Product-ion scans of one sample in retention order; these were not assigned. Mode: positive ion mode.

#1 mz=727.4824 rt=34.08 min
{590.5184; 100 | 658.7244; 69 | 662.2681; 66 | 660.0739; 43 | 598.3089; 40 | 464.7290; 37 | 642.3268; 35 | 372.1456; 34 | 600.8374; 32 | 345.1695; 25 | 521.7315; 22 | 428.2967; 20 | 512.7007; 20 | 681.7905; 19 | 670.4537; 18 | 465.3719; 17 | 659.5311; 16 | 656.2814; 16 | 533.2518; 15 | 557.7810; 15 | 516.5542; 14 | 601.6249; 13 | 680.6165; 13 | 537.4762; 12 | 522.9586; 10 | 591.2935; 10 | 339.9558; 10 | 245.2975; 10 | 591.7986; 10 | 473.5350; 10 | 657.7889; 7 | 579.3334; 7 | 520.5000; 4}

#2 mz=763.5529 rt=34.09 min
{626.7879; 100 | 694.8281; 82 | 635.5933; 51 | 716.7952; 42 | 704.2565; 33 | 553.3728; 31 | 640.1805; 28 | 568.9956; 27 | 354.6739; 27 | 718.9255; 22 | 490.8733; 22 | 283.0800; 20 | 518.9208; 19 | 692.7022; 19 | 488.7212; 19 | 422.9890; 18 | 314.0297; 16 | 634.1917; 15 | 695.5845; 14 | 559.4155; 14 | 636.6227; 13 | 596.0754; 12 | 483.3366; 12 | 577.4402; 11 | 489.9643; 10 | 595.2759; 10 | 266.9658; 8 | 707.3636; 8 | 430.9455; 8 | 475.0833; 5}

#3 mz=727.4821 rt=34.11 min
{642.3542; 100 | 590.7302; 94 | 658.6049; 64 | 680.4295; 51 | 641.3686; 50 | 655.3823; 49 | 330.1161; 36 | 606.9427; 32 | 480.4491; 31 | 546.9515; 30 | 692.3313; 28 | 659.1917; 24 | 514.2806; 22 | 580.9430; 21 | 473.5323; 19 | 471.4410; 18 | 456.3589; 17 | 601.2758; 16 | 396.8813; 15 | 629.3584; 15 | 522.6584; 15 | 425.3599; 14 | 598.2736; 13 | 681.2050; 12 | 450.0321; 12 | 600.6226; 12 | 583.2002; 12 | 659.9167; 6 | 656.3334; 5 | 666.6667; 4}

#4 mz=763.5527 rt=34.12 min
{694.5327; 100 | 695.6183; 86 | 684.2542; 56 | 728.8661; 45 | 558.7782; 37 | 626.7999; 29 | 252.1159; 27 | 636.4307; 25 | 627.7252; 23 | 432.0832; 16 | 490.9818; 16 | 706.3391; 16 | 251.0286; 15 | 390.7019; 14 | 281.1693; 13 | 270.7090; 12 | 569.6274; 11 | 353.9546; 10 | 634.7760; 9 | 726.3686; 9 | 715.5497; 9 | 281.9455; 7 | 731.4730; 7 | 541.9667; 7 | 688.3045; 6 | 491.9612; 6 | 511.0000; 5 | 282.9167; 4}

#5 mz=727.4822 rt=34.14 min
{680.7456; 100 | 590.9125; 99 | 641.3882; 97 | 590.1697; 53 | 634.7438; 48 | 522.4003; 47 | 660.1839; 43 | 261.9684; 37 | 595.1368; 36 | 643.1342; 36 | 581.9171; 30 | 324.3099; 29 | 659.5648; 27 | 670.7841; 25 | 639.3196; 24 | 658.4102; 22 | 608.4603; 21 | 431.3402; 21 | 528.8629; 20 | 642.3565; 17 | 472.7869; 17 | 454.7136; 16 | 602.2523; 16 | 679.2927; 15 | 615.9980; 15 | 473.5233; 13 | 698.6290; 11 | 586.1910; 11 | 615.3615; 11 | 591.4458; 9 | 389.8701; 8 | 584.0375; 8 | 681.5000; 7}

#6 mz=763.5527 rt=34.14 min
{626.6046; 100 | 694.3880; 55 | 716.4484; 46 | 422.2724; 44 | 394.2059; 32 | 558.3046; 28 | 546.1737; 26 | 490.5312; 24 | 498.9136; 24 | 365.9985; 22 | 627.7090; 21 | 734.5283; 19 | 695.6910; 17 | 422.9577; 16 | 663.2777; 14 | 412.9489; 13 | 577.0243; 13 | 540.6312; 12 | 707.0500; 12 | 459.4497; 12 | 694.8885; 10 | 267.0464; 9 | 432.7365; 8 | 345.1964; 8 | 637.7059; 8 | 423.7500; 6 | 603.4167; 6 | 703.5834; 5 | 521.0000; 5 | 414.6667; 4}

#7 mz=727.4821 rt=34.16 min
{641.3122; 100 | 590.7380; 93 | 658.4698; 44 | 659.2557; 38 | 680.5349; 30 | 454.8608; 26 | 561.4514; 24 | 667.6514; 19 | 446.5471; 18 | 524.3447; 17 | 681.4059; 14 | 695.4322; 13 | 643.4184; 12 | 558.3234; 12 | 647.5340; 10 | 234.9974; 9 | 589.5482; 8 | 455.9118; 8 | 525.0298; 8 | 391.0462; 6 | 513.3822; 6 | 523.3012; 6 | 613.4471; 6 | 488.7095; 6 | 543.4479; 5}

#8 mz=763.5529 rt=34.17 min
{628.2241; 100 | 626.4764; 34 | 694.5095; 27 | 558.8096; 26 | 627.4432; 23 | 698.2186; 22 | 661.0608; 20 | 657.4594; 19 | 282.9851; 19 | 695.1494; 17 | 634.6516; 17 | 615.1546; 15 | 646.0701; 14 | 695.9958; 13 | 312.9905; 13 | 615.6913; 13 | 515.6984; 12 | 490.7894; 12 | 635.4418; 11 | 422.9156; 10 | 556.5264; 10 | 337.1264; 10 | 432.0406; 10 | 594.7770; 8 | 703.3647; 8 | 677.3809; 5 | 286.8686; 5 | 464.2500; 4}

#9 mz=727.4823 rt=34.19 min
{590.8867; 100 | 658.5060; 76 | 642.2993; 75 | 660.0214; 51 | 681.6981; 46 | 304.2433; 43 | 669.7201; 40 | 532.6797; 39 | 609.5955; 39 | 641.4524; 37 | 656.4869; 36 | 610.5021; 33 | 680.5462; 31 | 653.4499; 31 | 540.3167; 29 | 691.8991; 27 | 659.4532; 25 | 438.0321; 22 | 433.3989; 21 | 561.3333; 19 | 558.7943; 19 | 601.1938; 18 | 574.2548; 16 | 551.4995; 15 | 237.0737; 14 | 697.3735; 13 | 690.5515; 13 | 364.4145; 12 | 463.2025; 11 | 528.7186; 11 | 640.8029; 10 | 517.6076; 9 | 574.8822; 9 | 391.2173; 9}

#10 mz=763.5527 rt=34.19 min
{694.6075; 100 | 626.5161; 85 | 695.4147; 27 | 704.7184; 20 | 675.7428; 15 | 216.9235; 14 | 708.4491; 14 | 328.9731; 14 | 716.6210; 14 | 569.5844; 13 | 522.5385; 12 | 368.3687; 12 | 627.7836; 12 | 706.4434; 11 | 433.1253; 11 | 395.0651; 10 | 710.3696; 10 | 638.1264; 10 | 558.6926; 9 | 491.0691; 9 | 582.6221; 8 | 637.1113; 8 | 470.5540; 7 | 337.2178; 7}

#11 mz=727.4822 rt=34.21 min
{642.3593; 100 | 590.8677; 63 | 680.5683; 60 | 641.3156; 59 | 658.5349; 49 | 681.6198; 44 | 656.5570; 36 | 597.1512; 34 | 657.4077; 28 | 592.0143; 27 | 598.8214; 24 | 461.2686; 23 | 659.4438; 22 | 602.1560; 22 | 684.9500; 18 | 523.1081; 15 | 484.2144; 15 | 571.1957; 14 | 474.0282; 13 | 600.7547; 12 | 502.6971; 12 | 597.9561; 12 | 401.0307; 11 | 506.6906; 11 | 612.5580; 10 | 462.6939; 9 | 523.7789; 9 | 582.0320; 8 | 669.3334; 6 | 521.2500; 5 | 654.3334; 4 | 692.5834; 4}

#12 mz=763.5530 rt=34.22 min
{626.7432; 100 | 728.3881; 33 | 695.8262; 27 | 634.6426; 25 | 627.6425; 23 | 631.7540; 19 | 423.8377; 18 | 694.6508; 17 | 422.8971; 15 | 558.6549; 13 | 508.0840; 12 | 703.3338; 11 | 343.2711; 9 | 490.3619; 9 | 636.7812; 8 | 480.3901; 8 | 688.7086; 7 | 504.0298; 7 | 698.3902; 7 | 520.8613; 7 | 639.0254; 7 | 313.2075; 7 | 610.7092; 4 | 282.7976; 4 | 538.7500; 4}

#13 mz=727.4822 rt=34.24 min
{680.5737; 100 | 641.4267; 74 | 658.7460; 67 | 590.7290; 65 | 642.3829; 63 | 420.3660; 58 | 598.6688; 43 | 455.4731; 40 | 671.3918; 39 | 601.3976; 39 | 403.1508; 37 | 653.1494; 30 | 610.6458; 30 | 463.1516; 27 | 591.7836; 27 | 669.5929; 26 | 682.7015; 26 | 643.9468; 26 | 308.0845; 25 | 643.1675; 24 | 523.8975; 23 | 648.3627; 21 | 475.9600; 21 | 522.3989; 20 | 599.6315; 20 | 581.1953; 18 | 659.3725; 18 | 657.5779; 16 | 573.7744; 13 | 589.1122; 13 | 526.0416; 7 | 670.3334; 5 | 475.4167; 4}

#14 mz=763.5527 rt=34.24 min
{627.2066; 100 | 694.7596; 95 | 510.2845; 91 | 626.4025; 63 | 633.9738; 49 | 635.4329; 42 | 695.5601; 39 | 355.4413; 35 | 681.2169; 32 | 523.1372; 29 | 704.7061; 25 | 728.4526; 25 | 507.5328; 22 | 433.1507; 20 | 282.8934; 18 | 637.7039; 16 | 481.4154; 15 | 551.4412; 14 | 716.6330; 13 | 634.7195; 12 | 581.9465; 12 | 531.8569; 12 | 522.2903; 11 | 563.3553; 11 | 627.8041; 10 | 592.8748; 10 | 734.0319; 9 | 356.8333; 6}

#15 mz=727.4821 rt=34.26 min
{642.1896; 100 | 659.1062; 89 | 641.3179; 77 | 455.0922; 45 | 656.4244; 34 | 464.9743; 33 | 643.3617; 32 | 247.1488; 31 | 417.4120; 31 | 314.3631; 30 | 590.7358; 30 | 532.5538; 29 | 433.1813; 29 | 461.4925; 29 | 597.5543; 28 | 657.8487; 25 | 671.6120; 25 | 530.1058; 25 | 659.8289; 24 | 658.5790; 23 | 453.3207; 22 | 626.2235; 21 | 471.1378; 21 | 577.5625; 20 | 589.3953; 19 | 364.7038; 18 | 333.0298; 16 | 405.2142; 15 | 595.2734; 14 | 449.2485; 14 | 680.9869; 14 | 524.1033; 14 | 512.7963; 11 | 463.4562; 10 | 591.3934; 9 | 610.2739; 9}

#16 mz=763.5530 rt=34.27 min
{694.7089; 100 | 695.8486; 50 | 642.7049; 34 | 626.7437; 33 | 558.8937; 30 | 577.3984; 24 | 689.2666; 21 | 491.1891; 20 | 717.3546; 19 | 412.8367; 19 | 637.5316; 18 | 537.4094; 17 | 643.3273; 15 | 720.4504; 14 | 548.5808; 13 | 499.2075; 13 | 333.2968; 11 | 518.7045; 10 | 635.5290; 10 | 424.1247; 9 | 611.0308; 8 | 474.8842; 7 | 677.3704; 6 | 627.6161; 6 | 538.5353; 6 | 718.2839; 5 | 703.6237; 5 | 283.2898; 5 | 276.0833; 5 | 490.4608; 5 | 705.0834; 4}

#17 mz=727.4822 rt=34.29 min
{680.5855; 100 | 658.8196; 55 | 532.8430; 52 | 642.3931; 44 | 643.4152; 43 | 656.3768; 42 | 659.7366; 40 | 658.2380; 32 | 670.5302; 30 | 601.7462; 29 | 613.2216; 28 | 645.2246; 25 | 682.0556; 20 | 522.8965; 18 | 538.7864; 18 | 641.5206; 17 | 423.3991; 17 | 637.5439; 14 | 473.4418; 14 | 271.1934; 12 | 690.8723; 12 | 590.9028; 10 | 349.9434; 7 | 559.5275; 7 | 640.6113; 6 | 591.4553; 5 | 627.1667; 4}

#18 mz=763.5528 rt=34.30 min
{626.6039; 100 | 627.7460; 78 | 694.2284; 50 | 568.4533; 30 | 694.8100; 30 | 580.7294; 17 | 413.0835; 17 | 695.7957; 12 | 717.4531; 11 | 420.1186; 11 | 692.7773; 10 | 613.4547; 9 | 542.1141; 9 | 682.3762; 8 | 558.6982; 8 | 429.9539; 7 | 249.8808; 7 | 367.9521; 6 | 490.4490; 5 | 597.5336; 4}

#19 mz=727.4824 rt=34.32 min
{680.9150; 100 | 641.1779; 91 | 590.9725; 68 | 658.6063; 66 | 642.4308; 59 | 655.2443; 56 | 554.0878; 40 | 680.2888; 38 | 643.1409; 32 | 681.8179; 30 | 614.8498; 27 | 623.0314; 22 | 478.0391; 20 | 510.3632; 18 | 413.1153; 18 | 668.8666; 16 | 566.2022; 14 | 656.7498; 13 | 445.8643; 12 | 588.6154; 12 | 454.9493; 11 | 648.3655; 10 | 641.8614; 10 | 594.3084; 9 | 453.1278; 9 | 687.1967; 8 | 217.2742; 8 | 211.2044; 8 | 600.8741; 7 | 406.0326; 7 | 523.1312; 7 | 581.2041; 6 | 600.1667; 5 | 688.5000; 5 | 652.8334; 5}

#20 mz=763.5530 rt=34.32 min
{694.6140; 100 | 626.7026; 59 | 678.7658; 46 | 558.5655; 30 | 599.2521; 22 | 664.8290; 21 | 642.9683; 20 | 597.3666; 18 | 716.6738; 16 | 490.5732; 15 | 696.3882; 15 | 636.9310; 14 | 555.1673; 14 | 647.4368; 13 | 480.8643; 13 | 718.4844; 13 | 417.9601; 11 | 385.0359; 10 | 717.7891; 10 | 283.2936; 9 | 506.7877; 9 | 271.8633; 9 | 433.1976; 8 | 628.7061; 6 | 626.0317; 6 | 498.5577; 6 | 719.1105; 5 | 548.4669; 5 | 505.1137; 5}

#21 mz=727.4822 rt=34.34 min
{659.7055; 100 | 641.4176; 83 | 669.6683; 69 | 658.0436; 66 | 642.4246; 60 | 522.7752; 48 | 643.4877; 47 | 658.7584; 40 | 591.6351; 36 | 668.5466; 32 | 589.6320; 31 | 637.1774; 27 | 427.3227; 22 | 680.7603; 22 | 553.2012; 20 | 379.8423; 17 | 485.0822; 15 | 554.2182; 14 | 682.7026; 13 | 369.3820; 12 | 657.2770; 11 | 438.7988; 11 | 688.3574; 10 | 681.7151; 9 | 656.4752; 9 | 551.5568; 8 | 584.7159; 7 | 557.7028; 7 | 590.8140; 6 | 455.6667; 5 | 638.6667; 4 | 601.6667; 4 | 437.5000; 4}

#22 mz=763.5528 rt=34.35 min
{694.6680; 100 | 626.2816; 52 | 558.9780; 33 | 726.8663; 33 | 558.4416; 27 | 636.3923; 24 | 716.8579; 21 | 626.9146; 20 | 695.7227; 19 | 576.9059; 19 | 305.3418; 15 | 536.5355; 15 | 627.7104; 14 | 480.2286; 13 | 507.3264; 10 | 635.6965; 10 | 404.3735; 10 | 322.9481; 10 | 527.6246; 9 | 703.2626; 9 | 443.1340; 7 | 707.6097; 6 | 717.6100; 6 | 282.8672; 6 | 678.7144; 5 | 647.5319; 5 | 513.8700; 5 | 493.2011; 4}

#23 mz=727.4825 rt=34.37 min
{590.4849; 100 | 641.2550; 83 | 658.9954; 52 | 681.9392; 41 | 680.4193; 36 | 347.0582; 25 | 532.8217; 25 | 592.1570; 22 | 659.8403; 21 | 551.5095; 18 | 422.0986; 18 | 583.8300; 16 | 531.0554; 15 | 454.8392; 14 | 613.5397; 14 | 591.0138; 13 | 642.0645; 12 | 344.2860; 11 | 373.2049; 10 | 492.2796; 10 | 653.5756; 9 | 573.0457; 9 | 655.6061; 9 | 535.6088; 8 | 559.0814; 8 | 574.0486; 8 | 601.6160; 7 | 690.1246; 7 | 611.0403; 7 | 600.4711; 6 | 669.2966; 5 | 339.0453; 5 | 517.0000; 4}

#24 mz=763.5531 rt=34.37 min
{626.7320; 100 | 695.7557; 46 | 694.9904; 41 | 694.4183; 33 | 548.7965; 30 | 558.6856; 29 | 461.3406; 26 | 716.4298; 21 | 718.5916; 20 | 540.8629; 19 | 506.8637; 15 | 676.6938; 14 | 717.7767; 14 | 703.4498; 13 | 618.8011; 13 | 433.9584; 12 | 629.6133; 12 | 282.9449; 12 | 343.2790; 12 | 362.8586; 11 | 499.0327; 11 | 424.2831; 7 | 427.3809; 7 | 550.1667; 4 | 568.5834; 4}

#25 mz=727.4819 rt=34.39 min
{642.4874; 100 | 641.1982; 98 | 590.7395; 84 | 680.4511; 59 | 658.8234; 46 | 659.4435; 28 | 641.7735; 24 | 663.3755; 24 | 601.9080; 24 | 697.0555; 23 | 532.0690; 18 | 388.4059; 16 | 628.9838; 16 | 634.4017; 15 | 608.4048; 15 | 445.6784; 14 | 667.4145; 13 | 506.4526; 12 | 530.7048; 10 | 669.1132; 9 | 630.5516; 8 | 437.7838; 8 | 504.9513; 8 | 489.3680; 8 | 682.2903; 7 | 636.5278; 7 | 611.5530; 7 | 522.9542; 7 | 241.1895; 6 | 643.6158; 6 | 413.4593; 6}

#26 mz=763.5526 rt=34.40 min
{694.6066; 100 | 558.7811; 59 | 626.5955; 58 | 695.7529; 34 | 687.7740; 28 | 363.0143; 23 | 708.5720; 22 | 568.7878; 18 | 606.3622; 17 | 481.3733; 16 | 554.2844; 16 | 282.8966; 15 | 716.6026; 15 | 285.9290; 14 | 261.2098; 14 | 627.6396; 13 | 579.1141; 12 | 581.6996; 12 | 704.0513; 10 | 499.6096; 10 | 678.6403; 10 | 696.4429; 9 | 596.4417; 9 | 509.2867; 8 | 438.9524; 7 | 427.0432; 7 | 679.3669; 6 | 689.2842; 6 | 717.2122; 5 | 491.0000; 5}

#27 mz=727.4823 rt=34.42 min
{642.5142; 100 | 680.5517; 75 | 658.8362; 69 | 574.9578; 56 | 657.7361; 55 | 544.6068; 55 | 667.3512; 54 | 641.3650; 46 | 591.2813; 39 | 646.5829; 33 | 592.1057; 22 | 506.7645; 21 | 681.6341; 21 | 565.9212; 20 | 406.1715; 18 | 364.1956; 17 | 609.3776; 15 | 656.4918; 14 | 454.4621; 13 | 655.4113; 13 | 541.2118; 11 | 659.7914; 11 | 526.9499; 10 | 558.1289; 10 | 600.2748; 9 | 533.2238; 8 | 528.7839; 8 | 411.0527; 7 | 590.5680; 6 | 523.9167; 5}

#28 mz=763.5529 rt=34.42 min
{498.7579; 100 | 626.5750; 90 | 577.8627; 54 | 393.2184; 40 | 695.6624; 38 | 664.2009; 31 | 627.4322; 31 | 372.2888; 25 | 559.9210; 23 | 408.7866; 22 | 694.7875; 20 | 420.1284; 20 | 597.6252; 18 | 566.7433; 17 | 490.8579; 17 | 721.9706; 14 | 608.2907; 14 | 430.9507; 14 | 354.7214; 10 | 517.3867; 10 | 466.1163; 9 | 283.1110; 9 | 532.3333; 5 | 432.9167; 4}

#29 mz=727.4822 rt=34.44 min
{680.6967; 100 | 658.5816; 97 | 669.4949; 64 | 573.8741; 51 | 590.6066; 43 | 592.0203; 33 | 654.6741; 32 | 523.4361; 30 | 506.3797; 29 | 452.4813; 23 | 539.8160; 23 | 641.4498; 22 | 520.7314; 20 | 570.6196; 18 | 524.2893; 18 | 660.0736; 18 | 455.2026; 17 | 522.6915; 16 | 559.5424; 16 | 659.4963; 14 | 375.2905; 12 | 475.7978; 12 | 315.8018; 12 | 681.6221; 12 | 666.9661; 11 | 642.7053; 10 | 486.7044; 10 | 657.8546; 10 | 449.4421; 8 | 600.1193; 8 | 519.5508; 6 | 573.0834; 6 | 644.5000; 5}

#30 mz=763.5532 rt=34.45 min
{626.2953; 100 | 694.4074; 98 | 695.6624; 72 | 283.2715; 53 | 695.0451; 51 | 636.0735; 48 | 703.3936; 43 | 490.5822; 30 | 626.8010; 24 | 716.8571; 22 | 636.9934; 17 | 704.6623; 17 | 444.9439; 16 | 719.6172; 15 | 396.3320; 14 | 430.9983; 14 | 606.2748; 13 | 417.6620; 13 | 627.6236; 12 | 504.3630; 12 | 325.2728; 10 | 453.1084; 10 | 625.7922; 10 | 498.6997; 9 | 474.7848; 9 | 509.9503; 8 | 280.9167; 6 | 717.7114; 5 | 567.8334; 4}

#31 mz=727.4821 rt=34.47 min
{658.6027; 100 | 680.3646; 51 | 640.8077; 45 | 641.3155; 35 | 572.3104; 23 | 596.0652; 21 | 663.3590; 19 | 560.2123; 18 | 600.0735; 16 | 522.9180; 15 | 642.9647; 14 | 681.5267; 14 | 617.1083; 13 | 353.8780; 13 | 375.3617; 12 | 475.2101; 12 | 574.1165; 12 | 527.4467; 12 | 627.2123; 8 | 662.1937; 8 | 680.9434; 8 | 540.9167; 5 | 600.6667; 5 | 464.3333; 5}

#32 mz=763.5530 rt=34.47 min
{695.5662; 100 | 626.6401; 90 | 694.6072; 84 | 609.0389; 29 | 728.0364; 28 | 345.9737; 26 | 558.8633; 24 | 723.7570; 23 | 515.4902; 18 | 343.9231; 15 | 688.3991; 14 | 658.9839; 13 | 325.2855; 13 | 538.5289; 12 | 242.0319; 11 | 705.5404; 10 | 644.8759; 10 | 693.7417; 10 | 710.2468; 10 | 634.8845; 9 | 664.7775; 8 | 610.7173; 8 | 627.5812; 8 | 273.9529; 7 | 508.9564; 7 | 444.3741; 6 | 595.3095; 6 | 559.7241; 6 | 593.4600; 4}

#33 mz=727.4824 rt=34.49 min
{658.7383; 100 | 641.2520; 60 | 642.3885; 59 | 590.5121; 48 | 660.0281; 48 | 658.0646; 47 | 668.3447; 37 | 680.9412; 34 | 516.8771; 31 | 628.5051; 26 | 600.8886; 22 | 454.6651; 21 | 523.0077; 20 | 591.9314; 18 | 682.2445; 17 | 523.7853; 16 | 591.2966; 15 | 507.2855; 12 | 214.0475; 11 | 618.2778; 9 | 674.7828; 9 | 246.1963; 8 | 680.1083; 7 | 445.0466; 6}

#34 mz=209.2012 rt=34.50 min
{127.1081; 100 | 128.0655; 10}

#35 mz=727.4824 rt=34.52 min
{641.1992; 100 | 658.5900; 63 | 642.1986; 53 | 590.8442; 42 | 601.1509; 40 | 656.1364; 30 | 659.5613; 30 | 667.8274; 28 | 584.0623; 22 | 591.5695; 19 | 457.0301; 13 | 464.7421; 11 | 559.3207; 10 | 555.2069; 10 | 680.5814; 10 | 556.4976; 10 | 517.2516; 9 | 438.9545; 9 | 668.7511; 9 | 317.0250; 8 | 592.4601; 8 | 524.0332; 7 | 682.2815; 7 | 699.5436; 6 | 589.7767; 6 | 267.1943; 6 | 512.9484; 5 | 540.1203; 5 | 430.9611; 5 | 574.4525; 5 | 612.2849; 5}

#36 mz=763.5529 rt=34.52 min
{694.6397; 100 | 478.2116; 77 | 422.9511; 62 | 695.6796; 50 | 284.9090; 41 | 490.7800; 39 | 626.6616; 35 | 569.2204; 31 | 560.0187; 31 | 551.9003; 28 | 506.5304; 24 | 718.3707; 23 | 716.8282; 22 | 511.8324; 21 | 703.3765; 21 | 332.3472; 20 | 576.3593; 20 | 418.2835; 19 | 568.6559; 19 | 636.8288; 19 | 464.2858; 15 | 678.9102; 14 | 623.2837; 13 | 498.1282; 13 | 548.6942; 13 | 567.1175; 11 | 284.0273; 11 | 637.8022; 10 | 558.7202; 9 | 522.4617; 9 | 578.4598; 9 | 331.0289; 9 | 627.3699; 8 | 227.2900; 6 | 423.8333; 6 | 528.7500; 4}

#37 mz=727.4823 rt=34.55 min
{658.6364; 100 | 659.6292; 77 | 472.8185; 48 | 589.8604; 35 | 680.9758; 31 | 681.5773; 29 | 591.3635; 26 | 657.7701; 25 | 610.9536; 23 | 683.5955; 18 | 387.8072; 18 | 641.3679; 18 | 549.3663; 16 | 656.8695; 16 | 599.0704; 16 | 559.0013; 15 | 432.1646; 15 | 590.3878; 15 | 655.3668; 15 | 466.2858; 13 | 600.6274; 13 | 507.3124; 12 | 643.0963; 12 | 463.2526; 12 | 684.6584; 11 | 573.7360; 11 | 668.2916; 10 | 667.1693; 10 | 608.3654; 8 | 426.1281; 7 | 642.2226; 7 | 464.9747; 7 | 529.6262; 6 | 475.2917; 6 | 665.8027; 5 | 461.0417; 5}

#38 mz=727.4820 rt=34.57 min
{642.2654; 100 | 659.7626; 92 | 590.7544; 48 | 272.2373; 46 | 683.2407; 44 | 680.9686; 42 | 641.3112; 42 | 633.1686; 40 | 658.7222; 39 | 681.6893; 38 | 522.7712; 36 | 539.7346; 35 | 640.7328; 32 | 600.7173; 30 | 658.0947; 28 | 464.9195; 27 | 338.7526; 26 | 591.5683; 25 | 549.9189; 22 | 665.4453; 21 | 580.3712; 20 | 481.0700; 19 | 691.2745; 19 | 680.2897; 16 | 638.5350; 16 | 541.3396; 16 | 384.0854; 14 | 643.3653; 14 | 462.7040; 13 | 450.5275; 13 | 430.2198; 9 | 453.3588; 9 | 375.1273; 8 | 259.9603; 7 | 491.3003; 7 | 385.7500; 5}

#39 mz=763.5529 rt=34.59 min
{716.5780; 100 | 694.5859; 80 | 627.8331; 39 | 548.8731; 30 | 483.0305; 22 | 616.5759; 22 | 689.8085; 22 | 281.0008; 20 | 473.3899; 17 | 622.2206; 14 | 705.4752; 14 | 564.4772; 12 | 715.6105; 11 | 625.3699; 11 | 626.7877; 9 | 717.7038; 9 | 695.9495; 8 | 681.5306; 7 | 607.2203; 7 | 698.3279; 7 | 657.2874; 6 | 642.4543; 5 | 532.3763; 5 | 704.3666; 5 | 699.2188; 5 | 403.8695; 5 | 613.2738; 4 | 695.1102; 4}

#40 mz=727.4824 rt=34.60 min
{680.5507; 100 | 681.7257; 74 | 432.8363; 36 | 659.4155; 19 | 679.8005; 19 | 580.3572; 19 | 578.6157; 19 | 658.6713; 18 | 581.6715; 17 | 577.6111; 17 | 579.2996; 16 | 698.5834; 14 | 654.6263; 14 | 660.6382; 12 | 446.4983; 12 | 582.2599; 12 | 558.4716; 10 | 512.9094; 10 | 686.0265; 10 | 642.5659; 10 | 699.4921; 10 | 689.3117; 9 | 682.5753; 8 | 668.0388; 8 | 601.5693; 8 | 528.7825; 7 | 513.4217; 7 | 573.4934; 7 | 327.1130; 7 | 684.6246; 7 | 624.1958; 7 | 646.7801; 6 | 656.3302; 6 | 628.6174; 6 | 600.1990; 5 | 375.2791; 5}

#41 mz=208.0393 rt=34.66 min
{166.9063; 100 | 165.9944; 49 | 160.9829; 9 | 127.1439; 5}

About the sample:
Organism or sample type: Thalassiosira pseudonana
Acquired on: Thermo Scientific LTQ FT Ultra
Study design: The study characterizes dissolved organic matter produced by the diatom Thalassiosira pseudonana using untargeted metabolomics. It profiles both intracellular (endo) and extracellular (exo) metabolites.
Method: reverse phase LC, LTQ FT Ultra, ESI positive
Extract: 90:10 water:acetonitrile
Data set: MetaboLights MTBLS144 - GNPS Dissolved organic matter produced by Thalassiosira pseudonana
